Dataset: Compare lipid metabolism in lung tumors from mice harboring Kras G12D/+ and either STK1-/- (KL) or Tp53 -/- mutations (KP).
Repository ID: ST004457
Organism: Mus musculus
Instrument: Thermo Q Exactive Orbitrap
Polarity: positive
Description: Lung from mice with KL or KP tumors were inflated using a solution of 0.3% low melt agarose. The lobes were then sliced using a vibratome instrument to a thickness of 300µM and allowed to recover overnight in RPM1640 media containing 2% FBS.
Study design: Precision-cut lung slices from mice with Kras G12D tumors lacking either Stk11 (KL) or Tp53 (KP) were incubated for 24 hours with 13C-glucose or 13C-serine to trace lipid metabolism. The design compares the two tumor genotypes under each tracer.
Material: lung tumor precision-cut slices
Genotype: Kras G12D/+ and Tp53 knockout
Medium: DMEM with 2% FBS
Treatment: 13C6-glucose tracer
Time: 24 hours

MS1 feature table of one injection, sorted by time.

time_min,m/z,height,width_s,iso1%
10.73,749.541,2.5e6,4,43
10.73,610.539,1.9e6,9,62
10.73,1430.836,1.7e6,7,72
10.73,774.537,1.4e6,5,-
10.73,608.533,1.3e6,7,-
10.73,861.588,1.3e6,6,50
10.73,569.218,1.3e6,6,-
10.73,613.550,1.3e6,5,-
10.73,888.600,9.5e5,5,-
10.74,1718.058,3.4e6,6,100
10.74,868.563,2.8e6,6,51
10.74,807.548,2.3e6,10,42
10.74,753.574,2.2e6,6,53
10.74,857.515,2.1e6,8,54
10.74,750.564,1.9e6,4,40
10.74,1670.057,1.5e6,5,96
10.74,616.560,1.2e6,6,-
10.74,743.530,1.1e6,4,-
10.74,1746.071,1.1e6,6,67
10.74,889.603,1.1e6,7,63
10.74,874.583,9.9e5,8,67
10.74,1735.083,9.7e5,5,109
10.74,755.521,4.7e6,5,42
10.74,885.589,3.8e6,6,40
10.74,1694.059,3.3e6,6,88
10.74,930.790,3.2e6,25,-
10.74,773.616,2.7e6,9,51
10.74,790.559,2.3e6,4,-
10.74,614.553,2.2e6,7,48
10.74,888.574,2.0e6,4,58
10.74,853.539,1.9e6,4,-
10.74,891.609,1.6e6,5,38
10.74,844.561,1.2e6,6,60
10.74,606.526,1.1e6,5,-
10.74,872.576,1.1e6,6,-
10.74,871.548,1.1e6,3,46
10.74,1711.085,1.1e6,5,81
10.75,737.511,3.7e6,5,43
10.75,773.532,2.7e6,5,-
10.75,612.546,2.2e6,9,-
10.75,1184.771,1.6e6,6,61
10.75,635.483,1.1e6,5,-
10.75,609.536,9.4e5,10,-
10.76,729.516,6.6e6,7,45
10.76,894.754,5.4e6,34,-
10.76,657.234,3.8e6,6,-
10.76,934.610,3.1e6,5,62
10.76,881.515,2.6e6,7,68
10.76,959.524,1.8e6,5,85
10.76,713.544,1.6e6,7,56
10.76,688.491,1.5e6,7,45
10.76,937.621,9.8e5,3,-
10.77,931.794,2.1e6,25,44
10.77,910.611,1.9e6,5,-
10.77,1261.814,1.1e6,5,85
10.78,612.592,3.6e6,24,51
10.78,804.539,2.7e6,12,66
10.78,709.530,2.0e6,7,64
10.78,516.480,1.2e6,5,-
10.78,728.512,1.1e6,7,-
10.78,767.596,1.0e6,5,41
10.79,896.770,3.2e6,31,-
10.79,687.543,2.0e6,8,-
10.79,537.487,1.8e6,5,-
10.79,1243.752,1.6e6,10,73
10.79,665.432,1.4e6,4,46
10.80,512.467,1.1e7,6,36
10.80,808.512,1.0e7,9,54
10.80,818.563,9.5e6,5,37
10.80,801.536,4.5e6,4,35
10.80,647.422,3.3e6,5,43
10.80,652.529,2.6e6,5,44
10.80,735.575,2.2e6,7,60
10.80,699.543,1.3e6,10,-
10.80,929.585,2.8e6,6,45
10.80,734.570,2.6e6,14,-
10.80,731.563,2.2e6,5,-
10.80,729.555,2.1e6,5,-
10.80,733.570,2.1e6,5,-
10.80,730.559,2.0e6,6,-
10.80,708.527,1.6e6,7,-
10.80,912.559,1.4e6,5,-
10.80,739.590,1.0e6,5,45
10.81,926.575,7.1e6,5,48
10.81,909.548,3.4e6,6,47
10.81,811.522,2.8e6,6,-
10.81,800.580,2.2e6,9,63
10.81,732.567,2.1e6,5,-
10.81,1548.047,1.3e6,5,79
10.81,845.590,1.2e6,6,54
10.81,798.525,1.2e6,4,-
10.81,1606.041,1.0e6,5,128
10.82,787.522,2.2e6,8,-
10.82,1542.027,1.8e6,4,107
10.82,1524.047,1.5e6,5,80
10.82,585.537,1.3e6,5,-
10.82,778.592,1.3e6,4,77
10.82,828.564,1.2e6,5,52
10.82,792.517,1.1e6,5,66
10.82,688.546,9.8e5,6,-
10.82,583.529,9.3e5,6,-
10.83,794.563,1.2e7,5,44
10.83,791.553,7.9e6,5,36
10.83,777.537,6.6e6,5,35
10.83,1494.027,4.9e6,4,92
10.83,588.546,4.1e6,6,42
10.83,774.526,3.8e6,5,-
10.83,590.554,3.5e6,6,40
10.83,586.540,3.2e6,6,52
10.83,769.499,3.0e6,7,54
10.83,1500.047,3.0e6,4,87
10.83,769.560,2.8e6,5,-
10.83,809.543,2.4e6,6,45
10.83,1518.027,2.4e6,5,92
10.83,592.560,2.2e6,6,-
10.83,780.596,2.1e6,4,43
10.83,584.533,1.9e6,6,-
10.83,1635.068,1.6e6,5,66
10.83,763.570,1.3e6,6,-
10.83,891.568,1.3e6,5,-
10.83,1511.051,1.1e6,4,78
10.83,761.564,9.7e5,4,-
10.84,1632.057,2.0e6,5,82
10.84,1527.049,1.2e6,5,93
10.84,829.538,1.1e6,9,-
10.85,911.605,1.9e6,6,52
10.86,703.510,1.1e7,12,26
10.86,881.585,1.1e7,10,40
10.86,864.558,9.1e6,10,40
10.86,793.582,1.7e6,6,-
10.86,798.564,1.2e6,9,-
10.86,582.526,1.2e6,6,-
10.86,1749.098,1.1e6,7,61
10.87,951.820,4.6e6,52,-
10.87,894.579,1.5e6,6,45
10.87,791.575,1.4e6,3,-
10.87,538.483,5.2e6,7,37
10.87,750.564,3.5e6,6,41
10.87,613.481,1.5e6,6,55
10.87,794.585,1.5e6,5,-
10.87,584.488,1.4e6,4,54
10.87,792.578,1.4e6,5,-
10.87,882.570,9.8e5,8,-
10.88,916.600,7.8e6,5,51
10.88,785.543,5.5e6,5,43
10.88,611.475,4.5e6,6,44
10.88,761.543,3.4e6,6,40
10.88,768.517,3.0e6,5,57
10.88,862.624,2.6e6,5,41
10.88,744.517,2.4e6,5,48
10.88,797.596,1.6e6,5,-
10.88,615.488,1.4e6,5,40
10.88,845.822,1.3e6,39,-
10.88,566.478,9.9e5,5,-
10.89,829.769,3.7e6,37,-
10.89,1209.747,1.8e6,6,68
10.89,763.522,1.7e6,13,-
10.89,907.531,1.2e6,7,-
10.89,725.559,1.2e6,4,-
10.89,796.592,1.0e6,5,-
10.89,928.812,9.8e5,42,-
10.89,847.829,9.5e5,18,-
10.90,897.764,1.1e7,34,50
10.90,1229.764,7.3e6,6,29
10.90,950.817,6.5e6,53,-
10.90,831.775,5.1e6,39,-
10.90,835.789,5.0e6,42,-
10.90,1244.785,3.3e6,5,56
10.90,828.765,2.0e6,28,-
10.90,839.802,1.6e6,29,-
10.90,891.597,1.3e6,4,-
10.90,905.757,1.2e6,8,60
10.90,760.540,1.1e6,4,-
10.90,841.809,1.1e6,31,-
10.90,796.550,1.1e6,5,45
10.91,833.782,6.1e6,41,-
10.91,566.418,5.9e6,6,31
10.91,863.789,2.1e6,44,-
10.92,830.772,2.7e6,40,-
10.92,844.580,2.4e6,5,-
10.93,568.535,9.0e6,5,39
10.93,838.559,7.3e6,5,55
10.93,649.519,7.3e6,12,56
10.93,563.503,3.7e6,5,41
10.93,821.533,2.9e6,5,41
10.93,868.600,2.5e6,5,41
10.93,1249.739,2.0e6,6,63
10.93,1024.678,1.7e6,5,86
10.93,843.815,1.3e6,29,60
10.93,704.523,1.2e6,4,-
10.93,827.552,1.0e6,4,-
10.93,875.592,1.0e6,6,52
10.93,1251.838,9.7e5,5,-
10.94,726.506,1.0e7,14,36
10.94,634.480,9.3e6,5,41
10.94,927.811,3.8e6,47,-
10.94,832.778,3.7e6,42,-
10.94,757.575,2.7e6,5,40
10.94,714.505,2.4e6,6,39
10.94,637.490,2.3e6,5,54
